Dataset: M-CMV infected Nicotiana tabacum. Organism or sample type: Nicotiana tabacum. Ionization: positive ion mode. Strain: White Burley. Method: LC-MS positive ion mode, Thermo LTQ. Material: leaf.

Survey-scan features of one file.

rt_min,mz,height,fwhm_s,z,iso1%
2.16,289.2,1.1e4,2,-,-
2.16,344.2,1.0e4,2,-,-
2.16,236.1,9.8e3,8,-,-
2.17,301.3,2.4e4,11,-,-
2.17,386.2,1.6e4,2,-,-
2.17,394.5,1.1e4,3,-,-
2.19,231.2,1.7e4,2,-,-
2.20,354.2,1.3e4,3,-,-
2.20,255.2,1.2e4,3,-,-
2.20,286.3,1.1e4,15,-,-
2.20,261.3,1.0e4,2,-,-
2.20,307.2,4.3e4,4,-,-
2.20,158.2,2.4e4,3,-,-
2.20,483.3,1.6e4,2,1,26
2.21,105.9,4.5e4,20,-,-
2.21,438.4,1.6e4,3,-,-
2.21,439.3,1.3e4,3,-,-
2.21,264.0,1.1e4,6,-,-
2.22,697.3,1.0e4,2,1,25
2.23,298.1,6.0e4,2,1,21
2.23,353.0,1.3e4,4,-,-
2.23,489.2,1.6e4,2,-,-
2.23,519.0,1.4e4,3,1,42
2.23,340.8,1.4e4,4,-,-
2.24,490.2,3.8e4,2,-,-
2.24,681.3,2.7e4,2,-,-
2.24,488.3,2.6e4,3,-,-
2.24,686.4,1.0e4,2,-,-
2.24,579.2,4.3e4,2,1,45
2.24,441.1,3.2e4,2,1,46
2.24,417.2,3.0e4,2,-,-
2.24,514.2,1.5e4,3,-,-
2.24,192.2,1.5e4,2,-,-
2.24,684.3,1.3e4,2,-,-
2.24,440.2,1.1e4,5,-,-
2.25,367.2,3.2e4,2,1,20
2.25,554.1,2.5e4,2,1,40
2.25,328.2,1.2e4,3,-,-
2.25,616.3,1.1e4,4,1,24
2.25,504.1,1.1e4,2,1,44
2.25,594.1,1.0e4,2,-,-
2.26,306.2,3.3e4,3,-,-
2.26,414.2,2.5e4,2,1,42
2.26,362.1,1.3e4,2,-,-
2.27,227.1,1.9e4,2,-,-
2.27,319.3,1.4e4,2,-,-
2.27,294.2,1.0e4,6,-,-
2.28,338.2,2.3e4,2,1,37
2.28,456.3,1.5e4,3,1,30
2.28,746.1,1.4e4,2,1,40
2.28,697.2,1.1e4,2,-,-
2.28,385.2,1.3e4,3,-,-
2.28,265.3,1.1e4,3,-,-
2.29,284.1,4.4e4,2,-,-
2.29,308.3,1.9e4,2,-,-
2.29,289.2,1.7e4,2,-,-
2.29,276.2,9.7e3,4,-,-
2.29,429.4,9.6e3,2,1,42
2.30,464.4,2.8e4,3,1,29
2.30,882.7,1.4e4,2,1,44
2.30,424.2,1.1e4,2,-,-
2.31,295.2,5.8e4,2,-,-
2.31,442.2,5.2e4,2,1,14
2.31,239.2,1.1e4,16,-,-
2.31,298.1,1.9e4,3,-,-
2.31,261.2,1.3e4,2,-,-
2.32,407.9,4.3e4,2,1,29
2.32,456.2,2.0e4,2,1,34
2.32,297.1,1.2e4,7,-,-
2.33,599.6,4.6e4,1,1,27
2.33,635.1,1.8e4,2,-,-
2.33,296.0,1.6e4,5,-,-
2.33,550.4,1.4e4,3,1,42
2.34,329.1,2.8e4,2,-,-
2.34,252.2,1.1e4,3,-,-
2.34,263.1,1.0e4,3,-,-
2.34,697.3,2.5e4,2,1,35
2.34,383.4,2.0e4,2,-,-
2.34,103.0,1.6e4,41,-,-
2.34,352.3,1.1e4,4,-,-
2.34,378.2,1.0e4,2,-,-
2.35,342.1,3.4e4,2,1,26
2.35,392.2,3.1e4,2,-,-
2.35,144.1,2.6e4,2,-,-
2.35,347.3,2.0e4,2,1,32
2.35,312.1,1.8e4,4,-,-
2.35,473.1,1.7e4,2,1,21
2.35,354.1,1.5e4,3,-,-
2.35,380.3,1.2e4,2,-,-
2.35,253.2,1.1e4,4,-,-
2.35,359.2,1.0e4,2,-,-
2.36,281.2,2.0e4,4,-,-
2.36,386.6,1.1e4,4,-,-
2.36,668.2,1.0e4,8,-,-
2.37,622.9,2.3e4,1,1,30
2.37,176.1,2.1e4,3,-,-
2.38,124.0,3.5e4,24,-,-
2.38,403.2,1.0e4,3,-,-
2.38,446.1,9.7e3,9,-,-
2.39,174.2,4.1e4,2,-,-
2.39,322.2,2.3e4,2,-,-
2.39,138.1,2.2e4,3,-,-
2.39,92.0,1.2e4,25,-,-
2.39,327.3,1.2e4,2,-,-
2.40,258.2,1.2e4,3,-,-
2.40,190.1,5.0e4,2,-,-
2.40,295.1,5.0e4,3,-,-
2.40,152.1,5.0e4,3,-,-
2.40,442.1,4.3e4,2,1,17
2.40,268.1,1.5e4,10,-,-
2.41,291.3,2.5e4,2,-,-
2.42,340.2,4.6e4,2,1,21
2.42,353.2,3.8e4,2,-,-
2.42,502.2,1.7e4,1,1,32
2.43,389.5,3.0e4,4,-,-
2.43,583.8,2.7e4,4,1,25
2.43,292.4,3.3e4,5,-,-
2.43,390.2,1.1e4,5,-,-
2.43,430.5,1.0e4,3,-,-
2.45,374.2,1.5e4,2,-,-
2.45,558.4,1.3e4,2,1,44
2.46,303.5,2.2e4,11,-,-
2.46,189.1,1.8e4,7,-,-
2.46,172.1,1.6e4,15,-,-
2.46,272.3,2.9e4,2,-,-
2.46,310.2,2.6e4,2,-,-
2.46,162.1,1.8e4,17,-,-
2.47,105.2,2.9e4,7,-,-
2.47,604.2,1.5e4,2,1,20
2.47,345.3,1.4e4,4,-,-
2.47,420.3,9.8e3,2,-,-
2.48,262.3,2.9e4,2,1,26
2.48,330.3,1.5e4,2,-,-
2.49,80.2,1.0e4,11,-,-
2.49,334.2,9.7e3,3,-,-
2.50,85.0,2.4e4,24,-,-
2.50,496.5,1.9e4,2,-,-
2.50,497.6,1.3e4,2,1,27
2.50,295.1,5.7e4,3,1,26
2.50,294.5,2.4e4,3,-,-
2.50,244.1,1.4e4,3,-,-
2.50,584.3,1.1e4,3,-,-
2.50,416.4,1.1e4,3,-,-
2.52,392.0,3.4e4,3,1,29
2.52,276.1,1.8e4,2,-,-
2.52,426.2,1.5e4,5,-,-
2.53,227.1,5.1e4,2,1,24
2.53,146.0,2.8e4,4,-,-
2.53,218.1,1.4e4,17,-,-
2.53,286.3,1.4e4,4,-,-
2.53,226.2,1.2e4,8,-,-
2.53,249.1,1.0e4,10,-,-
2.53,414.0,9.6e3,4,-,-
2.53,258.3,2.3e4,3,-,-
2.53,353.1,2.2e4,3,-,-
2.53,315.2,1.2e4,5,-,-
2.53,285.2,1.1e4,3,-,-
2.54,413.3,1.9e4,3,-,-
2.54,356.2,1.7e4,2,-,-
2.55,578.4,2.3e4,2,-,-
2.55,390.5,1.0e4,4,-,-
2.55,107.0,9.8e3,24,-,-
2.56,637.7,1.2e4,2,-,-
2.57,316.2,2.0e4,2,-,-
2.57,232.1,2.0e4,3,-,-
2.58,366.2,2.1e4,2,1,23
2.58,343.5,2.0e4,2,-,-
2.58,344.1,1.7e4,3,-,-
2.58,224.1,1.3e4,21,-,-
2.58,401.1,1.2e4,6,-,-
2.58,156.1,9.7e3,4,-,-
2.59,118.1,2.9e4,80,-,-
2.59,94.1,1.5e4,46,-,-
2.59,484.0,2.4e4,9,-,-
2.59,318.1,1.9e4,3,-,-
2.59,725.5,1.7e4,4,-,-
2.60,381.3,2.6e4,2,-,-
2.60,365.3,1.5e4,5,-,-
2.60,233.2,1.3e4,5,-,-
2.60,265.2,1.0e4,2,-,-
2.61,306.3,1.4e4,2,-,-
2.62,179.1,3.6e4,2,-,-
2.62,219.1,2.5e4,2,-,-
2.62,221.2,2.0e4,2,-,-
2.62,290.4,1.9e4,2,-,-
2.62,220.1,1.3e4,6,-,-
2.62,237.1,1.2e4,6,-,-
2.62,403.3,1.2e4,1,-,-
2.62,251.2,1.1e4,4,-,-
2.62,409.3,6.0e4,2,1,16
2.62,631.3,2.1e4,2,1,40
2.62,225.2,1.6e4,3,-,-
2.62,450.2,9.5e3,3,-,-
2.63,140.1,1.0e4,3,-,-
2.64,336.9,4.1e4,2,1,24
2.64,284.2,3.2e4,2,1,30
2.64,300.0,2.5e4,2,-,-
2.64,428.3,1.5e4,2,-,-
2.64,427.2,1.4e4,2,-,-
2.64,364.2,1.4e4,2,-,-
